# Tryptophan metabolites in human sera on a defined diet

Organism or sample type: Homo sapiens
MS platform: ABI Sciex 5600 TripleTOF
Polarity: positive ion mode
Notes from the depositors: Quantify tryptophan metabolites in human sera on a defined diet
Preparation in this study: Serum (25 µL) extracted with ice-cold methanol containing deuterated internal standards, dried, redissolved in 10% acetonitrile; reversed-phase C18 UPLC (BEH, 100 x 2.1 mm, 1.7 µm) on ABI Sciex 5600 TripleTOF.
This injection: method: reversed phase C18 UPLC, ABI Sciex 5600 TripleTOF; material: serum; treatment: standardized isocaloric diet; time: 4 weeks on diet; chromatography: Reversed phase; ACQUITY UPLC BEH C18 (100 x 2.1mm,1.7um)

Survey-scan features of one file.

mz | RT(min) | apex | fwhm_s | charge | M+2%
225.146 | 3.49 | 7.2e1 | 32 | - | -
160.092 | 3.49 | 6.4e1 | 16 | - | -
194.102 | 3.53 | 2.0e2 | 21 | - | -
201.147 | 3.57 | 9.5e1 | 18 | - | -
327.121 | 3.61 | 9.1e1 | 21 | - | -
218.954 | 3.61 | 8.2e1 | 16 | - | -
100.084 | 3.64 | 1.1e3 | 7 | - | -
155.018 | 3.64 | 2.6e2 | 9 | - | -
168.081 | 3.64 | 2.0e2 | 9 | - | -
128.082 | 3.64 | 1.9e2 | 16 | - | -
217.028 | 3.64 | 1.5e2 | 9 | - | -
146.096 | 3.64 | 9.6e1 | 7 | - | -
111.972 | 3.64 | 9.3e1 | 16 | - | -
209.113 | 3.64 | 7.5e1 | 16 | - | -
201.031 | 3.64 | 7.3e1 | 18 | - | -
123.128 | 3.64 | 6.0e1 | 46 | - | -
358.246 | 3.68 | 1.1e2 | 14 | - | -
383.349 | 3.68 | 5.9e1 | 14 | - | -
55.057 | 3.68 | 5.8e1 | 25 | - | -
166.103 | 3.72 | 3.6e2 | 14 | - | -
257.276 | 3.72 | 5.6e1 | 14 | - | -
164.087 | 3.76 | 1.1e3 | 9 | - | -
239.177 | 3.76 | 9.2e2 | 7 | - | -
213.136 | 3.76 | 7.2e2 | 16 | - | -
284.240 | 3.76 | 5.8e2 | 7 | - | -
182.101 | 3.76 | 5.1e2 | 16 | - | -
165.072 | 3.76 | 2.9e2 | 7 | - | -
121.076 | 3.76 | 2.8e2 | 9 | - | -
132.114 | 3.76 | 2.5e2 | 11 | - | -
258.199 | 3.76 | 1.4e2 | 11 | - | -
107.059 | 3.76 | 1.3e2 | 9 | - | -
171.164 | 3.76 | 8.8e1 | 21 | - | -
223.089 | 3.76 | 7.5e1 | 48 | - | -
246.890 | 3.76 | 6.3e1 | 30 | - | -
177.110 | 3.80 | 3.5e2 | 18 | - | -
186.131 | 3.80 | 1.2e2 | 11 | - | -
151.093 | 3.80 | 8.8e1 | 11 | - | -
138.991 | 3.80 | 8.6e1 | 46 | - | -
155.120 | 3.80 | 7.6e1 | 23 | - | -
275.139 | 3.80 | 7.5e1 | 16 | - | -
143.096 | 3.80 | 7.3e1 | 23 | - | -
118.949 | 3.80 | 7.2e1 | 18 | - | -
141.997 | 3.80 | 7.0e1 | 99 | - | -
211.949 | 3.80 | 6.9e1 | 28 | - | -
154.982 | 3.80 | 6.3e1 | 23 | - | -
199.118 | 3.84 | 9.9e2 | 14 | - | -
239.118 | 3.84 | 6.6e2 | 9 | - | -
181.106 | 3.84 | 5.1e2 | 9 | - | -
163.092 | 3.84 | 2.8e2 | 14 | - | -
153.108 | 3.84 | 1.8e2 | 12 | - | -
180.084 | 3.84 | 9.7e1 | 16 | - | -
156.090 | 3.84 | 7.5e1 | 25 | - | -
212.163 | 3.87 | 1.3e3 | 9 | - | -
183.121 | 3.87 | 9.9e1 | 16 | - | -
202.973 | 3.87 | 8.3e1 | 41 | - | -
137.073 | 3.91 | 2.8e2 | 9 | - | -
268.996 | 3.91 | 1.1e2 | 21 | - | -
146.074 | 3.95 | 2.6e2 | 14 | - | -
351.348 | 3.95 | 1.1e2 | 41 | - | -
186.134 | 3.95 | 1.0e2 | 39 | - | -
355.116 | 3.95 | 8.9e1 | 28 | - | -
288.932 | 3.95 | 8.4e1 | 23 | - | -
125.998 | 3.95 | 6.2e1 | 18 | - | -
236.200 | 3.99 | 1.5e2 | 14 | - | -
293.882 | 3.99 | 1.2e2 | 9 | - | -
132.017 | 3.99 | 7.3e1 | 16 | - | -
241.913 | 3.99 | 6.4e1 | 28 | - | -
268.140 | 3.99 | 6.2e1 | 11 | - | -
263.171 | 4.03 | 8.5e2 | 7 | - | -
114.101 | 4.03 | 4.6e2 | 11 | - | -
185.136 | 4.03 | 7.5e1 | 16 | - | -
191.954 | 4.03 | 6.3e1 | 14 | - | -
114.067 | 4.03 | 6.0e1 | 32 | - | -
136.075 | 4.07 | 5.6e2 | 16 | - | -
118.097 | 4.07 | 4.7e2 | 18 | - | -
236.968 | 4.07 | 4.4e2 | 25 | - | -
126.973 | 4.07 | 4.1e2 | 39 | 1 | -
262.885 | 4.07 | 2.7e2 | 25 | - | -
160.114 | 4.07 | 2.5e2 | 9 | - | -
170.135 | 4.07 | 2.3e2 | 16 | - | -
187.164 | 4.07 | 1.7e2 | 16 | - | -
135.958 | 4.07 | 1.7e2 | 14 | - | -
157.103 | 4.07 | 1.6e2 | 18 | - | -
103.965 | 4.07 | 1.6e2 | 14 | - | -
179.126 | 4.07 | 1.6e2 | 16 | - | -
165.075 | 4.07 | 1.5e2 | 11 | - | -
196.934 | 4.07 | 1.5e2 | 21 | - | -
116.983 | 4.07 | 1.4e2 | 18 | - | -
372.145 | 4.07 | 1.4e2 | 14 | - | -
163.956 | 4.07 | 1.4e2 | 9 | - | -
163.130 | 4.07 | 1.4e2 | 16 | - | -
185.005 | 4.07 | 1.3e2 | 32 | - | -
125.977 | 4.07 | 1.2e2 | 21 | - | -
215.996 | 4.07 | 1.2e2 | 30 | - | -
384.347 | 4.07 | 1.2e2 | 21 | - | -
198.135 | 4.07 | 1.1e2 | 16 | - | -
253.210 | 4.07 | 1.1e2 | 30 | - | -
140.085 | 4.07 | 1.1e2 | 32 | - | -
212.904 | 4.07 | 1.1e2 | 28 | - | -
223.197 | 4.07 | 1.1e2 | 18 | - | -
